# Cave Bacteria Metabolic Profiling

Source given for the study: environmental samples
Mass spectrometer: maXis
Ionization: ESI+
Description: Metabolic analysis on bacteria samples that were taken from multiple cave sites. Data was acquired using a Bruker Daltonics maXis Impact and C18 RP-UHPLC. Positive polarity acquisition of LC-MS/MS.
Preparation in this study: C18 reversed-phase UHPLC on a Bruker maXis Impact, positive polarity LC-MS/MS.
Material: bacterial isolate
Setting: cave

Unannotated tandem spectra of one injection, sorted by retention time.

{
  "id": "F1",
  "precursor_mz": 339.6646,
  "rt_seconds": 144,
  "ms2": {"84.0836": 0.21, "110.0716": 0.56, "130.0492": 0.20, "190.0608": 0.39, "193.0721": 0.21, "207.0873": 0.27, "217.0727": 0.21, "235.0825": 1.00, "236.0870": 0.22, "244.1618": 0.17, "253.0644": 0.24, "294.1223": 0.22, "304.1049": 0.37, "322.1136": 0.43}
}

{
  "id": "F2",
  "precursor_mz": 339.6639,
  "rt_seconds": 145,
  "ms2": {"110.0733": 0.24, "120.0816": 0.35, "130.0493": 0.15, "155.0898": 0.16, "180.0752": 0.19, "189.0784": 0.19, "190.0624": 0.20, "193.0693": 0.17, "201.1196": 0.17, "217.0751": 0.32, "235.0822": 1.00, "304.1005": 0.40, "305.1071": 0.17, "322.1126": 0.27}
}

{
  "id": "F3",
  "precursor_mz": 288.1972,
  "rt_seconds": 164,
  "ms2": {"86.0990": 1.00, "87.1014": 0.07, "110.0735": 0.08, "116.0726": 0.05, "118.0888": 0.55, "119.0926": 0.05, "120.0838": 0.08, "129.1050": 0.60, "130.1078": 0.06, "143.1216": 0.16, "157.1015": 0.06, "171.1155": 0.06, "175.1107": 0.29, "176.1124": 0.04}
}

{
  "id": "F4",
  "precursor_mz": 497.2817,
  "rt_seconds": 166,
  "ms2": {"86.0985": 0.05, "127.0901": 0.30, "129.1055": 0.05, "133.0648": 0.07, "155.0851": 0.56, "156.0868": 0.06, "213.0920": 0.20, "215.1429": 0.09, "230.1189": 1.00, "231.1219": 0.10, "240.1754": 0.05, "250.1603": 0.05}
}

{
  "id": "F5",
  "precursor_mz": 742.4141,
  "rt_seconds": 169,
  "ms2": {"86.0990": 0.13, "116.0733": 0.06, "118.0897": 0.05, "129.1053": 0.06, "143.1210": 0.05, "171.1173": 0.36, "175.1121": 0.30, "215.1446": 1.00, "216.1477": 0.15, "244.1350": 0.07, "288.1981": 0.78, "289.2007": 0.12, "338.1410": 0.04, "455.2231": 0.13}
}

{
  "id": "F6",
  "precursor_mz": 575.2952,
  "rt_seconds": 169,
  "ms2": {"120.0839": 0.47, "185.0966": 0.19, "215.1447": 0.38, "217.1393": 0.71, "226.1241": 0.33, "229.1605": 0.61, "230.1197": 0.31, "245.1346": 0.46, "331.1684": 0.64, "332.1350": 0.16, "376.1992": 0.21, "428.2238": 1.00, "429.2257": 0.23, "575.2944": 0.23}
}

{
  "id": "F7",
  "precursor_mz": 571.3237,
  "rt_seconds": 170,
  "ms2": {"133.0650": 0.05, "197.1340": 0.06, "213.0932": 0.13, "215.1459": 0.48, "216.1485": 0.05, "230.1215": 1.00, "231.1232": 0.11, "243.1412": 0.22, "329.1906": 0.07}
}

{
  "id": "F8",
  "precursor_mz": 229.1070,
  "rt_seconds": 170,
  "ms2": {"125.0747": 0.52, "126.0778": 0.05, "153.1067": 0.10, "181.1025": 1.00, "182.1055": 0.11}
}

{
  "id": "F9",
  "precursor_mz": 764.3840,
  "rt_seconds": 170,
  "ms2": {"196.0664": 0.18, "217.1400": 0.43, "226.1600": 0.13, "244.1725": 0.64, "245.1742": 0.10, "259.0819": 0.12, "277.0928": 0.34, "488.2990": 0.31, "489.3010": 0.10, "493.2242": 0.09, "521.2199": 0.12, "700.3826": 0.34, "701.3861": 0.14, "764.3837": 1.00}
}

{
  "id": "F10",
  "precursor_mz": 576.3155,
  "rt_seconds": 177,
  "ms2": {"110.0751": 0.31, "120.0851": 0.45, "155.0974": 0.15, "217.1329": 0.48, "226.1252": 0.36, "235.1273": 0.26, "245.1364": 0.38, "266.1331": 0.32, "314.1809": 0.90, "314.6608": 0.24, "331.1706": 0.62, "363.1882": 0.33, "428.2269": 1.00, "429.2294": 0.21}
}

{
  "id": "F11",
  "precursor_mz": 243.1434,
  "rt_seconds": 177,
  "ms2": {"84.0486": 1.00, "84.0850": 0.12, "85.0506": 0.11, "86.0997": 0.72, "110.0741": 0.09, "120.0868": 0.11, "129.0737": 0.13, "129.1078": 0.11, "130.0721": 0.09, "132.1065": 0.28, "144.0879": 0.08, "152.1117": 0.13, "157.1197": 0.09, "197.1364": 0.17}
}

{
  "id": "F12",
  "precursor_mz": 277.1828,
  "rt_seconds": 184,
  "ms2": {"84.0488": 0.30, "86.1009": 0.24, "107.0555": 0.26, "115.0932": 0.25, "120.0863": 1.00, "130.0553": 0.81, "136.0839": 0.19, "147.0838": 0.37, "151.1284": 0.20, "169.1406": 0.54, "183.1577": 0.90, "211.1533": 0.71, "227.1129": 0.29, "244.1430": 0.35}
}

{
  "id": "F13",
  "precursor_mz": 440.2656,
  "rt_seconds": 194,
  "ms2": {"102.0576": 0.33, "110.0755": 0.64, "120.0847": 0.60, "129.1081": 1.00, "156.0815": 0.37, "167.0870": 0.50, "169.1404": 0.33, "183.1560": 0.31, "211.1515": 0.75, "215.1459": 0.42, "226.1638": 0.40, "229.1641": 0.52, "244.1381": 0.60, "244.1742": 0.58}
}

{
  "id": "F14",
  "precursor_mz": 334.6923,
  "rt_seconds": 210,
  "ms2": {"86.0994": 0.32, "120.0835": 0.11, "125.0740": 0.27, "141.1061": 0.25, "156.1072": 0.55, "167.0864": 0.61, "184.1124": 0.29, "195.0816": 0.29, "201.1285": 1.00, "202.1294": 0.14, "212.1080": 0.47, "229.1599": 0.36, "239.1456": 0.16, "309.1516": 0.21}
}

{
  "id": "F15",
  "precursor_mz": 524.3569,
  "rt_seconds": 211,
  "ms2": {"116.0740": 0.16, "169.1386": 1.00, "170.1416": 0.09, "185.1702": 0.25, "197.1343": 0.71, "198.1364": 0.08, "211.1496": 0.07, "213.1657": 0.27, "215.1448": 0.11, "229.1605": 0.08, "310.2199": 0.15, "312.1996": 0.15, "326.2150": 0.04}
}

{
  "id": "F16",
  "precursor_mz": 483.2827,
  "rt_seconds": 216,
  "ms2": {"86.0959": 0.07, "126.0542": 0.08, "169.1313": 0.07, "183.1479": 0.32, "195.1112": 0.12, "211.1428": 0.29, "215.1378": 1.00, "216.1400": 0.13, "230.1118": 0.11, "294.1776": 0.08, "308.1927": 0.20, "312.1888": 0.11, "391.2304": 0.13, "409.2409": 0.10}
}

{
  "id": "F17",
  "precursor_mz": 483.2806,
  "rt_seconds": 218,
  "ms2": {"98.0584": 0.07, "126.0535": 0.07, "183.1473": 0.32, "195.1105": 0.11, "211.1417": 0.32, "212.0996": 0.07, "215.1371": 1.00, "216.1397": 0.11, "230.1110": 0.09, "294.1764": 0.12, "308.1926": 0.18, "312.1885": 0.07, "391.2289": 0.15, "409.2393": 0.17}
}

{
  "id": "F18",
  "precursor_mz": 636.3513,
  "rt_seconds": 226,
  "ms2": {"116.0729": 0.13, "120.0831": 0.18, "136.0791": 0.10, "183.1532": 0.05, "233.1335": 1.00, "233.1691": 0.21, "234.1369": 0.15, "261.1289": 0.71, "261.1637": 0.20, "262.1317": 0.12, "279.1389": 0.20, "358.2186": 0.06, "376.1930": 0.28, "377.1956": 0.05}
}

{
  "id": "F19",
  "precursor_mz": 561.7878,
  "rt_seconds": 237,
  "ms2": {"120.0831": 0.14, "136.0773": 1.00, "137.0801": 0.13, "183.1499": 0.10, "217.1356": 0.53, "218.1381": 0.08, "229.1587": 0.08, "230.1155": 0.20, "235.1465": 0.41, "236.1501": 0.09, "245.1307": 0.14, "263.1412": 0.14, "430.7152": 0.09, "527.2993": 0.09}
}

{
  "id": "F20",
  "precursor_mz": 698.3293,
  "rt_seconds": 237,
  "ms2": {"136.0770": 0.12, "167.0819": 0.10, "183.1517": 0.18, "189.0887": 0.23, "217.0839": 0.55, "217.1337": 0.11, "229.1566": 1.00, "230.1163": 0.12, "230.1581": 0.14, "244.1307": 0.14, "245.1187": 0.11, "288.1193": 0.10, "428.2166": 0.15, "440.2520": 0.10}
}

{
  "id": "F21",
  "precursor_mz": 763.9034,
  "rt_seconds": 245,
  "ms2": {"147.0773": 0.17, "183.1514": 0.07, "217.1354": 0.07, "227.1043": 0.08, "229.1558": 0.07, "230.1158": 0.09, "235.1452": 0.06, "244.1311": 1.00, "245.1329": 0.15, "263.1416": 0.07, "326.2092": 0.09, "337.2253": 0.11, "365.2208": 0.10, "656.3268": 0.08}
}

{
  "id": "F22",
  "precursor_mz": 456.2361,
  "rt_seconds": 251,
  "ms2": {"110.0718": 0.30, "116.0715": 0.14, "120.0806": 0.07, "136.0766": 1.00, "137.0815": 0.09, "183.0946": 0.07, "217.1342": 0.08, "229.0993": 0.14, "229.1547": 0.14, "235.1455": 0.19, "251.1495": 0.06, "292.1280": 0.09, "405.2147": 0.13, "439.1926": 0.13}
}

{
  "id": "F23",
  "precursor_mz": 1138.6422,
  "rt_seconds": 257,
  "ms2": {"229.1516": 0.15, "342.1790": 0.16, "583.3193": 0.59, "584.3208": 0.15, "682.3895": 0.16, "781.4559": 0.46, "782.4616": 0.19, "827.4227": 0.53, "828.4263": 0.27, "894.5383": 0.23, "940.5075": 0.74, "941.5005": 0.53, "942.5054": 0.18, "1138.6417": 1.00}
}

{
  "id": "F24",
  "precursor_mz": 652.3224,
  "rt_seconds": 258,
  "ms2": {"110.0716": 0.69, "116.0712": 0.68, "120.0806": 0.83, "211.1421": 0.56, "212.1014": 0.50, "217.0817": 0.49, "226.1161": 0.60, "229.1537": 0.71, "230.1102": 0.67, "244.1295": 1.00, "245.1235": 0.50, "331.1593": 0.73, "428.2080": 0.73, "628.2905": 0.53}
}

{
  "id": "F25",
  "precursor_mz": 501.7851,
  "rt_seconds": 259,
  "ms2": {"120.0804": 0.20, "127.0863": 0.16, "136.0757": 0.53, "155.0819": 0.45, "183.1492": 0.18, "185.1653": 0.52, "213.1600": 0.25, "217.1330": 0.55, "229.1548": 1.00, "230.1576": 0.19, "245.1277": 0.42, "261.1241": 0.20, "286.1752": 0.21, "383.2276": 0.35}
}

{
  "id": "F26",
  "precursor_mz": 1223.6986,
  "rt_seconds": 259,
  "ms2": {"296.1950": 0.15, "342.1789": 0.20, "344.1814": 0.17, "455.2616": 0.24, "583.3206": 0.51, "584.3255": 0.25, "682.3881": 0.17, "752.4664": 0.21, "880.5272": 0.67, "881.5266": 0.44, "926.4943": 1.00, "927.4958": 0.59, "928.5005": 0.18, "1223.7019": 0.76}
}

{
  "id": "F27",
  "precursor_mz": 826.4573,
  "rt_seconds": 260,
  "ms2": {"197.1286": 0.22, "199.1078": 0.25, "227.1026": 0.42, "229.1181": 0.20, "230.1135": 0.33, "296.1960": 0.24, "331.1601": 0.20, "344.1802": 1.00, "345.1845": 0.16, "395.2641": 0.17, "583.3206": 0.40, "584.3237": 0.21, "707.4054": 0.23, "725.4163": 0.40}
}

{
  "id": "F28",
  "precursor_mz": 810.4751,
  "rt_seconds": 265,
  "ms2": {"195.1153": 0.08, "197.1325": 0.06, "200.1435": 0.05, "211.1472": 0.05, "215.1423": 0.07, "229.1590": 0.08, "263.1431": 0.46, "264.1483": 0.08, "308.2006": 0.06, "342.1874": 0.05, "360.1970": 1.00, "361.2000": 0.23, "409.2493": 0.05, "638.3599": 0.10}
}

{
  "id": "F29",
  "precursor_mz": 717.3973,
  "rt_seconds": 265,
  "ms2": {"169.1363": 0.39, "229.1573": 0.13, "245.1176": 1.00, "246.1207": 0.16, "310.1446": 0.21, "342.1854": 0.18, "381.2181": 0.30, "409.2141": 0.53, "455.2708": 0.22, "472.2958": 0.11, "480.2870": 0.13, "508.2833": 0.45, "583.3304": 0.43, "584.3338": 0.15}
}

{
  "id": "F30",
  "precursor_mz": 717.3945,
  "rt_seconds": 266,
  "ms2": {"120.0825": 0.13, "169.1358": 0.40, "197.1308": 0.13, "245.1168": 1.00, "246.1199": 0.15, "292.1313": 0.15, "310.1431": 0.24, "342.1840": 0.20, "381.2156": 0.36, "409.2122": 0.57, "455.2686": 0.25, "508.2801": 0.35, "583.3280": 0.41, "584.3297": 0.16}
}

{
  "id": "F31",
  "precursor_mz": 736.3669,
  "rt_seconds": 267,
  "ms2": {"120.0815": 0.20, "169.1361": 0.30, "211.1445": 0.35, "215.1430": 0.37, "217.1331": 0.26, "229.1582": 0.62, "244.1319": 0.51, "245.1260": 0.35, "295.2035": 0.23, "310.1420": 0.22, "326.2143": 0.23, "472.2876": 0.21, "614.3136": 0.25, "736.3658": 1.00}
}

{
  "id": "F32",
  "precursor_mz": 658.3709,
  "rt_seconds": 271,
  "ms2": {"120.0808": 0.23, "183.1487": 0.29, "211.1422": 0.27, "217.1325": 0.35, "227.1030": 0.18, "229.1518": 0.22, "244.1282": 0.25, "245.1126": 1.00, "308.1930": 0.20, "341.1804": 0.23, "342.1765": 0.37, "455.2587": 0.23, "583.3217": 0.19, "584.3170": 0.19}
}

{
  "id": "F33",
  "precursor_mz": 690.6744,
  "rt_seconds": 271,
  "ms2": {"120.0807": 0.39, "195.1137": 0.36, "226.1182": 0.40, "235.1181": 0.25, "269.1061": 0.27, "278.1481": 0.33, "296.1621": 0.21, "331.1600": 0.68, "363.1769": 0.23, "395.2281": 0.21, "397.1668": 0.28, "428.2131": 1.00, "429.2136": 0.26, "682.3467": 0.21}
}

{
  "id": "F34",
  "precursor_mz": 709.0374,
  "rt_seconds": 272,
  "ms2": {"183.1121": 0.34, "183.1483": 1.00, "195.1120": 0.35, "200.1385": 0.76, "201.1230": 0.53, "211.1438": 0.47, "213.0865": 0.44, "215.1357": 0.37, "229.1548": 0.70, "230.1142": 0.46, "244.1277": 0.36, "245.1165": 0.44, "326.2098": 0.44, "632.9836": 0.36}
}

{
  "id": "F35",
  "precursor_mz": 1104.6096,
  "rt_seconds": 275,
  "ms2": {"200.1405": 0.38, "227.1028": 0.27, "228.1337": 0.28, "245.1118": 0.18, "344.1814": 1.00, "345.1854": 0.29, "583.3242": 0.20, "819.4492": 0.22, "926.4916": 0.33, "990.5441": 0.57, "991.0464": 0.68, "991.5468": 0.45, "992.0541": 0.19, "1104.6001": 0.25}
}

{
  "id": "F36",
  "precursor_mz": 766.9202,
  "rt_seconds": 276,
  "ms2": {"169.1337": 0.53, "199.1070": 0.34, "227.1043": 0.49, "245.1259": 0.30, "310.1399": 0.35, "344.1808": 0.94, "381.2120": 0.60, "409.2075": 1.00, "410.2104": 0.27, "455.2638": 0.30, "508.2731": 0.59, "509.2759": 0.29, "583.3214": 0.81, "584.3227": 0.37}
}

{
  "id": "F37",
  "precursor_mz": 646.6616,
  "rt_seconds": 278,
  "ms2": {"110.0709": 0.41, "120.0817": 0.59, "155.0927": 0.34, "195.1143": 0.52, "226.1189": 0.54, "235.1185": 0.43, "266.1235": 0.54, "278.1488": 0.34, "296.1606": 0.57, "331.1607": 0.77, "363.1793": 0.49, "395.2282": 0.47, "428.2124": 1.00, "558.2913": 0.35}
}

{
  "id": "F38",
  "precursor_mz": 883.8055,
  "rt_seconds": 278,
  "ms2": {"173.1307": 0.62, "195.1169": 0.47, "199.1060": 0.45, "226.1198": 1.00, "227.1003": 0.71, "229.1185": 0.82, "229.1532": 0.48, "245.1136": 0.46, "326.1713": 0.44, "340.1610": 0.74, "341.1607": 0.38, "344.1812": 0.82, "453.2429": 0.78, "583.3203": 0.46}
}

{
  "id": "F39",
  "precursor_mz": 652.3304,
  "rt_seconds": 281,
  "ms2": {"110.0718": 0.48, "120.0817": 0.58, "195.1129": 0.61, "212.1384": 0.43, "226.1208": 0.46, "235.1219": 0.52, "245.1281": 0.54, "266.1255": 0.80, "315.1553": 0.45, "331.1649": 1.00, "363.1780": 0.91, "395.2251": 0.52, "428.2162": 0.76, "567.3094": 0.40}
}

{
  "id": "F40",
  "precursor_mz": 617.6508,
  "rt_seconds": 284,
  "ms2": {"110.0711": 0.25, "120.0800": 0.38, "147.0765": 0.22, "155.0942": 0.22, "229.1529": 0.42, "235.1193": 0.20, "244.1290": 1.00, "252.1326": 0.28, "266.1242": 0.19, "278.1521": 0.25, "341.1813": 0.72, "363.1811": 0.21, "419.7173": 0.20, "420.2204": 0.20}
}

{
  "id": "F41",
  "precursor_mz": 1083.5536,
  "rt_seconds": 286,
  "ms2": {"229.1556": 0.22, "337.2253": 0.24, "365.2249": 0.13, "366.2214": 0.16, "408.1987": 0.12, "527.2639": 0.16, "609.3445": 0.15, "719.3347": 0.19, "733.4104": 0.13, "839.4441": 0.19, "971.5391": 0.15, "1055.5546": 0.28, "1056.5707": 0.15, "1083.5526": 1.00}
}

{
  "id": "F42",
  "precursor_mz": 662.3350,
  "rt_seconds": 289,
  "ms2": {"120.0826": 0.17, "147.0760": 0.23, "195.1120": 0.15, "235.1193": 0.19, "244.1309": 0.85, "245.1308": 0.15, "269.1068": 0.17, "278.1484": 0.24, "296.1621": 0.19, "341.1837": 1.00, "342.1864": 0.17, "380.1718": 0.16, "395.2296": 0.22, "485.2365": 0.18}
}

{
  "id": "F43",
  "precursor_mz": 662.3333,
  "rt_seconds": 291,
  "ms2": {"110.0731": 0.14, "147.0780": 0.26, "195.1129": 0.15, "235.1188": 0.15, "244.1301": 0.83, "266.1279": 0.12, "269.1068": 0.25, "278.1476": 0.14, "296.1617": 0.18, "341.1831": 1.00, "342.1853": 0.20, "363.1781": 0.16, "380.1721": 0.13, "485.2415": 0.15}
}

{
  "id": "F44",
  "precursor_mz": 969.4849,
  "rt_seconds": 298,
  "ms2": {"173.1306": 0.23, "217.1184": 0.21, "235.1161": 0.28, "252.1517": 0.21, "296.1603": 0.21, "323.1715": 0.21, "331.1635": 0.32, "344.1805": 0.24, "428.2148": 1.00, "430.2319": 0.21, "617.8459": 0.22, "628.2911": 0.27, "855.2491": 0.21, "969.4961": 0.28}
}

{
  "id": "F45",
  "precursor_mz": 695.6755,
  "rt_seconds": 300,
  "ms2": {"120.0811": 0.38, "195.1157": 0.19, "217.0831": 0.16, "226.1190": 0.27, "278.1494": 0.18, "296.1588": 0.22, "314.1339": 0.16, "323.1708": 0.28, "331.1602": 0.63, "341.1820": 0.15, "349.1608": 0.17, "388.1677": 0.29, "395.2262": 0.24, "428.2142": 1.00}
}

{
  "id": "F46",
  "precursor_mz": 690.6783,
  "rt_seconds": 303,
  "ms2": {"120.0823": 0.40, "195.1141": 0.26, "198.1257": 0.20, "217.0838": 0.25, "226.1192": 0.37, "269.1083": 0.37, "278.1522": 0.38, "296.1617": 0.22, "323.1712": 0.59, "331.1617": 0.45, "395.2299": 0.31, "397.1676": 0.43, "428.2151": 1.00, "429.2158": 0.31}
}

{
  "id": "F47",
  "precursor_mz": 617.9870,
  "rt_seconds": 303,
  "ms2": {"110.0717": 0.32, "120.0810": 0.24, "147.0788": 0.25, "155.0935": 0.23, "227.1061": 0.21, "244.1303": 1.00, "245.1308": 0.24, "266.1263": 0.47, "278.1488": 0.42, "296.1600": 0.19, "341.1839": 0.91, "342.1861": 0.29, "363.1788": 0.48, "391.1748": 0.20}
}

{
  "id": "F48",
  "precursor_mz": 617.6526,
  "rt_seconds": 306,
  "ms2": {"104.0523": 0.18, "110.0714": 0.39, "120.0820": 0.45, "147.0768": 0.29, "155.0932": 0.25, "235.1172": 0.19, "244.1298": 0.97, "245.1352": 0.30, "266.1257": 0.30, "278.1502": 0.29, "296.1580": 0.20, "341.1828": 1.00, "363.1764": 0.30, "468.2550": 0.21}
}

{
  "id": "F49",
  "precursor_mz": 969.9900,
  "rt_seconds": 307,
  "ms2": {"180.8970": 0.18, "216.0983": 0.18, "249.0994": 0.18, "292.1211": 0.18, "323.1757": 0.46, "331.1569": 0.40, "346.6843": 0.18, "428.2149": 1.00, "573.3140": 0.29, "616.8316": 0.20, "682.3654": 0.35, "682.8764": 0.19, "693.7336": 0.19, "838.4175": 0.25}
}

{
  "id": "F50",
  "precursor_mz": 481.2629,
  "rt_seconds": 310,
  "ms2": {"110.0721": 0.20, "141.1033": 0.21, "155.0830": 0.16, "172.1002": 0.18, "191.0876": 0.16, "199.0819": 0.15, "211.1462": 0.17, "233.0987": 0.16, "233.1290": 0.15, "259.1335": 0.22, "278.1756": 0.18, "345.2132": 0.19, "405.1964": 0.16, "481.2634": 1.00}
}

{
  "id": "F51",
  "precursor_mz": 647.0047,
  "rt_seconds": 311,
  "ms2": {"120.0834": 0.70, "195.1161": 0.56, "226.1222": 0.65, "235.1230": 0.48, "266.1291": 0.91, "278.1526": 0.53, "296.1649": 0.58, "314.1382": 0.43, "331.1649": 0.93, "363.1817": 0.80, "395.2339": 0.52, "419.7239": 0.57, "428.2185": 1.00, "616.8387": 0.41}
}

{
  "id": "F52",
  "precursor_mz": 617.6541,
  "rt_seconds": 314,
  "ms2": {"110.0712": 0.30, "120.0815": 0.26, "147.0766": 0.22, "235.1210": 0.30, "244.1310": 0.78, "245.1308": 0.19, "252.1294": 0.19, "266.1274": 0.31, "278.1489": 0.20, "315.1530": 0.21, "341.1823": 1.00, "363.1791": 0.22, "419.7269": 0.28, "558.2938": 0.19}
}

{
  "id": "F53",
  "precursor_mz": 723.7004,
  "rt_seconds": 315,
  "ms2": {"115.0896": 0.33, "120.0830": 0.35, "205.1232": 0.41, "212.1395": 0.32, "226.1194": 0.57, "252.0785": 0.45, "269.1110": 0.60, "323.1739": 0.56, "367.2408": 0.39, "397.1642": 0.44, "430.2318": 0.45, "485.2389": 0.31, "527.2838": 1.00, "582.3054": 0.31}
}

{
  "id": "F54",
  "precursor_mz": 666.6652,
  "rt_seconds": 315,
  "ms2": {"110.0718": 0.30, "120.0822": 0.38, "147.0804": 0.35, "199.1154": 0.20, "244.1319": 1.00, "278.1523": 0.52, "296.1611": 0.31, "341.1820": 0.85, "363.1833": 0.25, "380.1331": 0.21, "388.1705": 0.31, "395.2333": 0.28, "493.7392": 0.24, "494.2343": 0.26}
}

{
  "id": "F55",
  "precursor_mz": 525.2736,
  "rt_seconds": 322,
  "ms2": {"84.0437": 0.12, "110.0685": 0.39, "155.0791": 0.19, "199.1056": 0.16, "207.1234": 0.12, "226.1236": 0.16, "244.1248": 0.17, "247.1060": 0.12, "254.1391": 0.12, "263.1335": 0.12, "314.1262": 0.11, "315.1320": 0.11, "522.2318": 0.12, "525.2784": 1.00}
}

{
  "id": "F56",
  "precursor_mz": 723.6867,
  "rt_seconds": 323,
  "ms2": {"120.0803": 0.33, "147.0727": 0.42, "226.1154": 0.35, "268.1653": 0.36, "269.1019": 0.36, "278.1446": 0.46, "298.1740": 0.33, "323.1683": 0.52, "367.2221": 0.34, "380.1664": 0.43, "391.1575": 0.33, "397.1590": 0.37, "527.2769": 1.00, "673.3268": 0.48}
}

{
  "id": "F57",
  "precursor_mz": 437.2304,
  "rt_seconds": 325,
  "ms2": {"93.0441": 0.12, "110.0689": 0.17, "129.0984": 0.21, "152.0811": 0.13, "184.0710": 0.12, "211.1423": 0.15, "233.1879": 0.13, "299.0546": 0.14, "335.1665": 0.15, "337.1747": 0.15, "356.2105": 0.13, "422.2068": 0.15, "435.2163": 0.14, "437.2304": 1.00}
}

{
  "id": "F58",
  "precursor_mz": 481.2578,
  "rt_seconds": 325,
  "ms2": {"90.9810": 0.07, "101.1054": 0.07, "109.1026": 0.07, "129.0989": 0.10, "130.0858": 0.09, "130.1036": 0.09, "139.1131": 0.07, "140.0772": 0.09, "158.0762": 0.07, "172.0968": 0.08, "188.0676": 0.16, "244.0977": 0.07, "335.2248": 0.08, "481.2570": 1.00}
}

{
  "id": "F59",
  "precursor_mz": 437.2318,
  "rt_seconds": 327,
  "ms2": {"110.0740": 0.10, "116.0689": 0.21, "129.1030": 0.19, "130.0661": 0.15, "136.0796": 0.11, "183.1478": 0.14, "231.1220": 0.14, "238.0665": 0.11, "249.1354": 0.10, "263.1671": 0.12, "287.1720": 0.14, "347.1776": 0.10, "435.2228": 0.10, "437.2322": 1.00}
}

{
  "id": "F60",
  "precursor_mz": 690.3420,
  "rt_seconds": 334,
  "ms2": {"120.0841": 0.45, "129.1011": 0.32, "195.1124": 0.84, "216.0988": 0.33, "217.0861": 0.34, "226.1189": 0.41, "269.1064": 0.57, "323.1718": 0.42, "331.1630": 0.75, "363.1715": 0.35, "380.1692": 0.42, "428.2148": 1.00, "623.8230": 0.33, "682.8489": 0.32}
}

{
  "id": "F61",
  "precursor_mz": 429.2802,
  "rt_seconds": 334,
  "ms2": {"97.0800": 0.05, "110.0681": 0.05, "110.0945": 0.04, "116.0719": 0.05, "120.0794": 0.07, "136.0753": 0.06, "193.0899": 0.05, "194.1354": 0.04, "200.1246": 0.04, "235.9504": 0.04, "331.2155": 0.04, "387.2388": 0.11, "388.2311": 0.05, "429.2821": 1.00}
}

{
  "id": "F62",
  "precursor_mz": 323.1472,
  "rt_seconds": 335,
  "ms2": {"99.0447": 0.19, "110.0733": 0.24, "153.0210": 0.19, "188.1095": 0.18, "191.0737": 0.21, "216.1060": 0.18, "243.9749": 0.18, "251.1295": 0.19, "260.0154": 0.19, "266.1768": 0.17, "283.1572": 0.23, "285.1442": 0.24, "299.1514": 0.19, "323.1479": 1.00}
}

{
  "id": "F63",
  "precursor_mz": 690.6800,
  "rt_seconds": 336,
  "ms2": {"120.0825": 0.43, "183.1492": 0.67, "211.1468": 0.84, "235.1175": 0.47, "269.1071": 0.55, "323.1681": 0.55, "331.1581": 0.72, "335.1512": 0.74, "363.1485": 0.72, "380.1737": 0.57, "428.2169": 1.00, "429.2193": 0.75, "485.2460": 0.39, "682.8547": 0.41}
}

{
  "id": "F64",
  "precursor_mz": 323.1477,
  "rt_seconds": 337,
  "ms2": {"110.0706": 0.12, "112.0892": 0.14, "137.9732": 0.11, "148.0943": 0.11, "151.0724": 0.11, "152.1568": 0.10, "197.0829": 0.13, "233.1052": 0.11, "233.8881": 0.10, "251.1242": 0.18, "260.1692": 0.10, "289.1075": 0.15, "303.1424": 0.17, "323.1470": 1.00}
}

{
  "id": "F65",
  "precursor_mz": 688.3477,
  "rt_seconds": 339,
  "ms2": {"120.0816": 0.32, "183.1502": 0.79, "211.1449": 0.71, "217.0848": 0.34, "226.1209": 0.34, "268.0726": 0.55, "278.1501": 0.46, "323.1722": 0.35, "326.2074": 0.64, "331.1617": 0.45, "335.1519": 1.00, "336.1556": 0.52, "363.1467": 0.49, "428.2137": 0.54}
}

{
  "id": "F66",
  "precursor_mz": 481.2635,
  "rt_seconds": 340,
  "ms2": {"70.0674": 0.11, "102.0564": 0.12, "110.0733": 0.19, "116.0742": 0.10, "136.0795": 0.14, "151.0748": 0.11, "176.0833": 0.10, "186.1105": 0.10, "229.0795": 0.12, "232.1706": 0.11, "267.9894": 0.12, "349.3690": 0.11, "450.8739": 0.10, "481.2631": 1.00}
}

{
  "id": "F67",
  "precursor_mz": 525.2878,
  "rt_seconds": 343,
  "ms2": {"84.0802": 0.08, "129.1091": 0.11, "136.0804": 0.11, "235.1292": 0.07, "246.0255": 0.08, "248.0231": 0.09, "266.1256": 0.10, "315.1557": 0.11, "345.2092": 0.08, "363.1860": 0.09, "379.1945": 0.07, "384.1965": 0.08, "455.3084": 0.08, "525.2896": 1.00}
}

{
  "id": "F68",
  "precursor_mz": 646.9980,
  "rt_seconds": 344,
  "ms2": {"120.0805": 0.33, "155.0935": 0.30, "181.0980": 0.28, "212.1393": 0.28, "234.1121": 0.28, "235.1204": 0.47, "266.1255": 0.39, "278.1525": 0.38, "296.1611": 0.26, "331.1610": 0.64, "363.1783": 0.45, "419.7216": 0.27, "428.2130": 1.00, "573.3085": 0.27}
}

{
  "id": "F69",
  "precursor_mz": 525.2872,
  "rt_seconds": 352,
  "ms2": {"110.0734": 0.10, "129.1007": 0.09, "136.0783": 0.13, "172.0940": 0.10, "211.1415": 0.14, "229.1574": 0.11, "247.0925": 0.09, "251.1995": 0.09, "287.2186": 0.09, "297.2459": 0.11, "303.1531": 0.10, "303.1905": 0.09, "322.1286": 0.09, "525.2884": 1.00}
}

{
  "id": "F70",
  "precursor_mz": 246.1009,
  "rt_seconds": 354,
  "ms2": {"87.0514": 0.14, "105.0715": 0.11, "110.9760": 1.00, "111.0016": 0.10, "112.0870": 0.10, "120.0824": 0.35, "121.0914": 0.10, "128.9842": 0.24, "131.0513": 0.11, "146.9979": 0.16, "154.0735": 0.19, "156.0827": 0.11, "203.1137": 0.12, "226.2182": 0.11}
}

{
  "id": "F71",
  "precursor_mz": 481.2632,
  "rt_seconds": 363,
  "ms2": {"110.0843": 0.05, "128.0866": 0.05, "129.1053": 0.06, "172.0968": 0.12, "183.1508": 0.09, "233.1138": 0.08, "254.1008": 0.09, "259.0100": 0.05, "267.0793": 0.05, "270.1791": 0.05, "329.0853": 0.05, "336.6796": 0.05, "477.0019": 0.05, "481.2639": 1.00}
}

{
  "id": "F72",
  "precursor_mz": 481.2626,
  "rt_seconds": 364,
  "ms2": {"53.0290": 0.08, "107.0623": 0.10, "109.0273": 0.10, "129.1083": 0.15, "159.0886": 0.11, "172.0974": 0.11, "208.1447": 0.08, "228.0036": 0.08, "240.0599": 0.08, "242.0382": 0.08, "272.1260": 0.08, "410.2370": 0.08, "414.6696": 0.08, "481.2629": 1.00}
}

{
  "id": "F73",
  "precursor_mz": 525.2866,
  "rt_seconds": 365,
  "ms2": {"100.0939": 0.09, "110.0750": 0.11, "111.0813": 0.11, "130.0490": 0.08, "136.0721": 0.12, "155.0948": 0.08, "165.0598": 0.08, "172.0997": 0.10, "213.0643": 0.12, "266.1330": 0.16, "267.1385": 0.17, "340.2154": 0.08, "445.8944": 0.09, "525.2905": 1.00}
}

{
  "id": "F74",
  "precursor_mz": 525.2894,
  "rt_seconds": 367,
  "ms2": {"81.0368": 0.11, "110.0763": 0.09, "156.1074": 0.09, "176.0857": 0.13, "182.1045": 0.10, "199.1136": 0.09, "207.9897": 0.09, "252.1014": 0.09, "281.1486": 0.13, "348.2104": 0.09, "398.6559": 0.09, "450.2405": 0.09, "494.3257": 0.09, "525.2890": 1.00}
}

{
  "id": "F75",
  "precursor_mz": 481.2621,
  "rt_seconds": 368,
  "ms2": {"87.0496": 0.06, "110.0743": 0.11, "127.0719": 0.06, "172.0980": 0.21, "183.0938": 0.06, "186.1149": 0.08, "199.1110": 0.06, "219.1764": 0.06, "250.1550": 0.11, "294.2756": 0.08, "295.0400": 0.06, "360.1629": 0.07, "382.6745": 0.06, "481.2599": 1.00}
}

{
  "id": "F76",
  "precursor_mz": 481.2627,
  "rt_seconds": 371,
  "ms2": {"120.0829": 0.11, "121.1023": 0.13, "129.1031": 0.16, "145.0499": 0.07, "163.1162": 0.07, "168.0862": 0.07, "169.0980": 0.07, "172.0984": 0.12, "211.1408": 0.08, "252.1380": 0.08, "313.1987": 0.09, "417.2397": 0.09, "423.1848": 0.08, "481.2616": 1.00}
}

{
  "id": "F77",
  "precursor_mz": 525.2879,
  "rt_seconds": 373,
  "ms2": {"81.0548": 0.07, "83.0625": 0.07, "109.1061": 0.08, "129.1030": 0.10, "181.1353": 0.10, "197.1216": 0.08, "271.1551": 0.08, "283.1002": 0.09, "309.2117": 0.07, "337.1055": 0.29, "380.2130": 0.08, "398.2238": 0.07, "486.3109": 0.07, "525.2886": 1.00}
}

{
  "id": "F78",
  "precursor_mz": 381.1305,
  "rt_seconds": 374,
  "ms2": {"84.0814": 0.09, "87.0459": 0.07, "93.0702": 0.06, "95.0636": 0.07, "97.1017": 0.06, "110.0695": 0.11, "113.0614": 0.06, "175.1138": 0.06, "177.1319": 0.06, "275.6941": 0.06, "310.2436": 0.06, "315.1259": 0.06, "317.1864": 0.05, "381.1308": 1.00}
}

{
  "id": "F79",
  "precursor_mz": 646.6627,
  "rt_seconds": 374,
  "ms2": {"120.0809": 1.00, "195.1123": 0.28, "212.1380": 0.41, "226.1170": 0.29, "235.1227": 0.26, "259.1434": 0.24, "266.1281": 0.52, "278.1526": 0.33, "331.1641": 0.37, "363.1770": 0.44, "367.2328": 0.29, "419.7184": 0.49, "428.2195": 0.45, "429.2158": 0.27}
}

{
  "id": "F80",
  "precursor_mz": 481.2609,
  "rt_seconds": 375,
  "ms2": {"73.0366": 0.07, "85.1003": 0.07, "110.0695": 0.07, "163.1161": 0.07, "172.0970": 0.12, "179.1855": 0.07, "183.0699": 0.07, "227.1129": 0.07, "231.0028": 0.07, "254.1014": 0.13, "280.1662": 0.08, "318.8241": 0.08, "322.6689": 0.10, "481.2632": 1.00}
}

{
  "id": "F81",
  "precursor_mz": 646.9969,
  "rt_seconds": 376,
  "ms2": {"216.1009": 0.30, "235.1201": 0.35, "244.1299": 0.27, "266.1243": 0.30, "296.1599": 0.44, "314.1360": 0.34, "323.1728": 0.27, "331.1595": 0.34, "367.2339": 0.27, "419.7175": 0.43, "420.2229": 0.32, "428.2133": 1.00, "573.3137": 0.27, "617.3259": 0.24}
}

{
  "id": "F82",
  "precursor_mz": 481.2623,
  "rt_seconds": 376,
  "ms2": {"98.0264": 0.06, "102.0945": 0.06, "128.9856": 0.06, "138.1295": 0.06, "166.0641": 0.06, "172.0964": 0.17, "182.1029": 0.07, "193.1259": 0.06, "213.0397": 0.06, "300.0388": 0.06, "347.0319": 0.06, "405.1715": 0.06, "422.1812": 0.06, "481.2637": 1.00}
}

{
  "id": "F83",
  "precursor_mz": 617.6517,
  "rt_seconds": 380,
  "ms2": {"120.0819": 0.16, "235.1224": 0.24, "244.1298": 1.00, "278.1493": 0.27, "296.1612": 0.30, "297.1631": 0.17, "335.1580": 0.17, "339.1346": 0.20, "341.1848": 0.46, "342.1788": 0.19, "363.1744": 0.27, "364.1866": 0.19, "391.1751": 0.16, "468.2437": 0.27}
}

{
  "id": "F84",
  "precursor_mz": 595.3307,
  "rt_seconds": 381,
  "ms2": {"165.1765": 0.10, "261.0800": 0.10, "317.1425": 0.72, "323.1577": 0.09, "335.1526": 1.00, "336.1602": 0.20, "337.1511": 0.11, "353.1632": 0.83, "354.1689": 0.19, "483.2018": 0.09, "492.2024": 0.09, "539.2693": 0.10, "540.2663": 0.10, "595.3312": 0.24}
}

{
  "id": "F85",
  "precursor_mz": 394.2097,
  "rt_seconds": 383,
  "ms2": {"97.1017": 0.43, "105.0018": 0.62, "120.0117": 0.65, "129.0979": 0.61, "162.0038": 0.67, "197.2010": 0.77, "202.0954": 0.42, "211.1455": 0.52, "261.0841": 0.52, "285.0889": 0.53, "317.1433": 0.93, "335.1504": 1.00, "353.1788": 0.44, "394.2073": 0.62}
}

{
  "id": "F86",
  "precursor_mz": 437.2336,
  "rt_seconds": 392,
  "ms2": {"79.0539": 0.10, "86.0656": 0.10, "98.9931": 0.11, "102.0884": 0.09, "112.0848": 0.10, "140.0759": 0.09, "158.0880": 0.10, "171.0186": 0.11, "205.0659": 0.10, "205.8851": 0.11, "267.0624": 0.10, "377.1922": 0.13, "435.3134": 0.12, "437.2377": 1.00}
}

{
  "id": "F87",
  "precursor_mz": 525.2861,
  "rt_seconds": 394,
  "ms2": {"143.0791": 0.08, "147.0750": 0.08, "165.0972": 0.15, "211.0981": 0.12, "214.1756": 0.08, "240.1243": 0.07, "282.0928": 0.09, "309.1584": 0.07, "314.9810": 0.08, "317.1969": 0.07, "326.2851": 0.07, "363.1714": 0.07, "522.9061": 0.08, "525.2899": 1.00}
}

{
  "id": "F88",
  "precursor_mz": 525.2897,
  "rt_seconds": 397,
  "ms2": {"129.1023": 0.08, "138.0643": 0.08, "160.1218": 0.08, "217.0685": 0.08, "223.1613": 0.09, "240.1309": 0.10, "268.1262": 0.13, "330.2076": 0.08, "333.2043": 0.08, "391.3164": 0.08, "394.1369": 0.08, "400.0587": 0.08, "507.2485": 0.09, "525.2888": 1.00}
}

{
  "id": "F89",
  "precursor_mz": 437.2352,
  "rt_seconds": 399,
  "ms2": {"86.0971": 0.16, "121.0282": 0.12, "123.0452": 0.13, "178.0619": 0.11, "243.0351": 0.12, "250.1519": 0.12, "267.0845": 0.12, "272.1479": 0.13, "304.1425": 0.11, "319.2434": 0.12, "327.1138": 0.12, "339.1751": 0.12, "367.1642": 0.12, "437.2384": 1.00}
}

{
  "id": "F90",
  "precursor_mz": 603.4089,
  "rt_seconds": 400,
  "ms2": {"116.0679": 0.12, "179.0954": 0.12, "180.0757": 0.14, "201.1303": 0.12, "248.0627": 0.12, "262.9181": 0.18, "375.2516": 0.15, "376.2439": 0.18, "392.2139": 0.12, "468.0751": 0.12, "485.1815": 0.12, "489.7325": 0.13, "601.2563": 0.18, "603.4088": 1.00}
}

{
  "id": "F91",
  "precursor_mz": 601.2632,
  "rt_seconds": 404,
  "ms2": {"120.9978": 0.03, "198.9639": 0.03, "200.9868": 0.03, "210.9653": 0.03, "270.9889": 0.04, "272.9945": 0.04, "288.9991": 0.03, "301.2082": 0.03, "316.0839": 0.03, "345.0255": 0.04, "408.1915": 0.03, "599.2941": 0.03, "599.3754": 0.03, "601.2640": 1.00}
}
